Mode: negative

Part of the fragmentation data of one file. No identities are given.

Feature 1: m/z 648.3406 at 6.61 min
[
602.3343 | 100
]

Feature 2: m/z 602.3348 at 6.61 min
[
602.3350 | 100
]

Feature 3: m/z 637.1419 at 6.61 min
[
202.0788 | 15
471.0984 | 14
491.1046 | 29
637.1422 | 100
]

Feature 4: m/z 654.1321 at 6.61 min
[
537.3282 | 25
538.3317 | 8
637.1419 | 100
638.1448 | 20
654.1321 | 44
]

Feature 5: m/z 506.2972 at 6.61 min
[
506.2972 | 100
]

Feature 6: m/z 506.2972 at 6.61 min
[
61.9884 | 100
202.0788 | 6
]

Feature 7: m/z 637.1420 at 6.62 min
[
202.0788 | 21
471.0995 | 15
491.1051 | 28
637.1423 | 100
]

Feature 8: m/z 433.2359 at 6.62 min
[
433.2359 | 100
]

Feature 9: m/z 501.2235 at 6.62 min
[
501.2235 | 100
]

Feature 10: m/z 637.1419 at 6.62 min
[
491.1052 | 27
637.1426 | 100
]

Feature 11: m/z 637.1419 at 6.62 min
[
471.0985 | 16
491.1047 | 31
637.1425 | 100
]

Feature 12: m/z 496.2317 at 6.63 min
[
496.2317 | 100
]

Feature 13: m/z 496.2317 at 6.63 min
[
78.9591 | 10
152.9960 | 47
202.0788 | 9
433.2362 | 100
]

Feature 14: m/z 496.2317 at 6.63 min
[
78.9591 | 11
152.9961 | 53
202.0788 | 8
433.2364 | 100
]

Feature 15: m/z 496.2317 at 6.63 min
[
152.9959 | 79
433.2360 | 100
]

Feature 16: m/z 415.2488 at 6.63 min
[
415.2488 | 100
]

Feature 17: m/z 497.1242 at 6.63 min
[
497.1242 | 100
]

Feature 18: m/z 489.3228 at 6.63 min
[
489.3229 | 100
]

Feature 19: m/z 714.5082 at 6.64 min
[
714.5083 | 100
]

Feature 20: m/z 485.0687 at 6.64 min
[
387.0347 | 100
485.0693 | 35
]

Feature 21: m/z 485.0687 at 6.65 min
[
202.0788 | 8
230.9784 | 12
240.9990 | 11
289.0002 | 11
309.0066 | 15
367.0284 | 18
387.0345 | 100
485.0690 | 29
]

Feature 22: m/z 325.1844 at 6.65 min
[
325.1844 | 100
]

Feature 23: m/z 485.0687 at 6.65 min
[
485.0687 | 100
]

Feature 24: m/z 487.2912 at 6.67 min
[
487.2913 | 100
]

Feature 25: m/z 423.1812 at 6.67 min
[
423.1812 | 100
]

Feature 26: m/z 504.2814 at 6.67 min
[
504.2815 | 100
]

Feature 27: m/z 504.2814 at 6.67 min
[
61.9884 | 100
202.0788 | 8
]

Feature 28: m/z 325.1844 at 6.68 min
[
202.0788 | 3
325.1844 | 100
]

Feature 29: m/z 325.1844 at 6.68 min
[
183.0121 | 3
325.1846 | 100
]

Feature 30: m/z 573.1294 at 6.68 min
[
202.0788 | 65
573.1288 | 100
]

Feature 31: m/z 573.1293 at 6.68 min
[
573.1295 | 100
]

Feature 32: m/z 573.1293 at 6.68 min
[
202.0788 | 66
573.1283 | 100
]

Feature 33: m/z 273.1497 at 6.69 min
[
273.1496 | 100
]

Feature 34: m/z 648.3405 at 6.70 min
[
602.3348 | 100
]

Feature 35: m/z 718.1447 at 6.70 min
[
255.2330 | 39
256.2365 | 27
281.2487 | 100
282.2522 | 89
718.1459 | 22
]

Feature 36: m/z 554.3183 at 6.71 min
[
61.9885 | 100
202.0788 | 4
]

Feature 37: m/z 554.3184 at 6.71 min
[
61.9884 | 100
202.0788 | 4
]

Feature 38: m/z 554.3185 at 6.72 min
[
61.9885 | 100
202.0788 | 4
]

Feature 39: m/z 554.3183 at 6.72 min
[
61.9885 | 100
202.0788 | 8
]

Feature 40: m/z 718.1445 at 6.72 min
[
537.3282 | 100
538.3315 | 28
539.3335 | 6
554.3184 | 33
555.3218 | 9
701.1544 | 19
702.1572 | 3
718.1447 | 11
]

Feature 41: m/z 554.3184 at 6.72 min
[
537.3282 | 100
538.3317 | 28
539.3343 | 5
554.3184 | 33
]

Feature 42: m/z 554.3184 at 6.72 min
[
61.9884 | 100
202.0788 | 5
]

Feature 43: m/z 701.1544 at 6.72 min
[
535.1121 | 100
]

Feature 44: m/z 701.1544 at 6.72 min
[
535.1116 | 29
555.1178 | 23
701.1546 | 100
]

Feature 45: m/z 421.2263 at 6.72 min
[
421.2263 | 100
]

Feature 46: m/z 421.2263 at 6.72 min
[
80.9652 | 100
202.0788 | 5
421.2264 | 42
]

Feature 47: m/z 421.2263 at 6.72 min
[
80.9652 | 100
202.0788 | 5
421.2263 | 35
]

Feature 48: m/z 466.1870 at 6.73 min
[
466.1870 | 100
]

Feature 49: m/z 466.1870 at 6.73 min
[
308.1052 | 68
367.1182 | 100
]

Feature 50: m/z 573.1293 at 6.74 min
[
202.0788 | 37
573.1293 | 100
]

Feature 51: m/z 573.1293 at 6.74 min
[
573.1293 | 100
]

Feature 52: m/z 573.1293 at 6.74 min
[
202.0788 | 32
573.1289 | 100
]

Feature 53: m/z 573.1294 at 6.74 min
[
572.7944 | 100
]

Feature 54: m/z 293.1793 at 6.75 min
[
293.1793 | 100
]

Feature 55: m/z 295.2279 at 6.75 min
[
295.2279 | 100
]

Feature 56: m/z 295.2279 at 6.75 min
[
295.1818 | 7
295.2279 | 100
]

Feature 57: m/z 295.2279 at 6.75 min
[
295.1830 | 5
295.2280 | 100
]

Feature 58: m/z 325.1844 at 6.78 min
[
183.0120 | 3
325.1846 | 100
]

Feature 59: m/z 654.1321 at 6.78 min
[
637.1420 | 100
638.1453 | 20
654.1321 | 69
]

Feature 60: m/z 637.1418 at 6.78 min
[
202.0788 | 28
617.1325 | 10
637.1423 | 100
]
